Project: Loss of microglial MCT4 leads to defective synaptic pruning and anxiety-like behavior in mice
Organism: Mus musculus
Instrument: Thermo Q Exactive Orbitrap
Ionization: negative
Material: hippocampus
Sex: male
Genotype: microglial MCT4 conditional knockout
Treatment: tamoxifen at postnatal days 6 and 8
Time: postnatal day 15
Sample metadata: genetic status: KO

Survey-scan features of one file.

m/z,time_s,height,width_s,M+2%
149.993,163,3.4e3,4,-
571.512,164,1.3e4,2,-
561.437,164,2.8e3,7,-
365.247,164,3.6e4,2,-
390.300,164,3.2e4,6,-
375.274,164,2.2e4,2,-
390.291,164,2.2e4,4,-
80.000,164,2.0e4,4,-
107.011,164,1.8e4,3,-
103.016,164,1.4e4,5,-
140.045,164,6.4e3,21,-
113.034,164,5.3e3,8,-
85.003,164,5.0e3,6,-
187.073,164,4.6e3,6,-
213.076,164,4.5e3,25,-
747.517,165,6.2e4,10,-
772.528,165,3.0e4,33,-
834.529,165,1.1e4,26,-
555.349,165,1.0e4,11,-
579.356,165,7.4e3,13,-
172.957,165,6.1e3,20,-
330.291,165,4.7e3,27,-
287.114,165,4.3e3,4,-
462.351,165,3.9e3,5,-
171.138,165,3.7e3,4,-
853.578,165,3.6e3,7,-
841.536,165,3.6e3,6,-
704.599,165,3.2e3,4,-
119.035,165,1.1e4,3,-
530.301,165,7.9e3,15,-
240.076,165,4.9e3,13,-
597.368,165,3.4e3,14,-
125.899,166,8.1e3,5,-
844.606,166,7.6e3,34,-
844.547,166,4.4e3,8,-
176.057,166,3.7e3,5,-
541.334,166,2.9e3,5,-
267.233,167,5.9e4,5,-
552.273,167,3.1e4,6,-
415.306,167,3.0e4,2,-
487.378,167,7.5e3,4,-
624.557,167,6.4e3,7,-
115.002,167,6.4e3,8,-
106.043,167,5.2e3,6,-
84.019,167,4.8e3,9,-
481.301,167,3.7e3,6,-
819.531,167,3.0e3,9,-
569.328,167,3.0e3,6,-
375.318,168,6.2e3,14,-
301.129,168,3.5e3,4,-
243.087,168,3.3e3,7,-
116.971,169,5.4e3,23,-
600.512,169,5.5e3,8,-
165.019,169,4.5e3,19,-
103.002,169,3.9e3,3,-
83.049,169,3.4e3,12,-
102.008,170,2.9e4,6,-
119.035,170,1.6e4,4,-
93.027,170,6.0e3,6,-
91.012,170,5.9e3,6,-
105.008,170,4.7e3,5,-
116.933,171,8.8e3,12,-
121.028,171,3.9e4,4,-
392.283,171,2.7e4,46,-
180.033,171,2.4e4,17,-
242.985,171,8.3e3,58,-
389.268,171,7.6e3,29,-
255.087,171,6.9e3,14,-
132.953,171,6.6e3,9,-
391.287,171,6.2e3,6,-
207.011,171,5.2e3,8,-
97.064,171,4.8e3,11,-
222.120,171,4.7e3,14,-
289.129,171,4.5e3,8,-
155.070,171,4.5e3,13,-
213.076,171,4.4e3,8,-
359.172,171,4.2e3,3,-
94.003,172,4.0e4,6,-
107.011,172,2.9e4,6,-
109.003,172,1.8e4,4,-
148.025,172,7.9e3,8,-
107.995,172,6.9e3,9,-
521.390,172,5.5e3,16,-
199.097,172,5.0e3,19,-
225.052,172,5.0e3,6,-
390.277,172,4.9e3,5,-
466.308,172,4.6e3,4,-
844.547,172,5.0e3,10,-
642.573,173,5.1e3,6,-
111.007,173,4.3e3,4,-
136.990,173,4.3e3,22,-
213.149,173,3.7e3,6,-
524.278,173,1.3e4,8,-
125.899,173,9.5e3,6,-
556.304,173,7.9e3,4,-
537.382,173,6.5e3,17,-
237.098,173,5.6e3,16,-
704.567,173,5.0e3,24,-
369.258,173,4.8e3,10,-
242.220,173,3.5e3,3,-
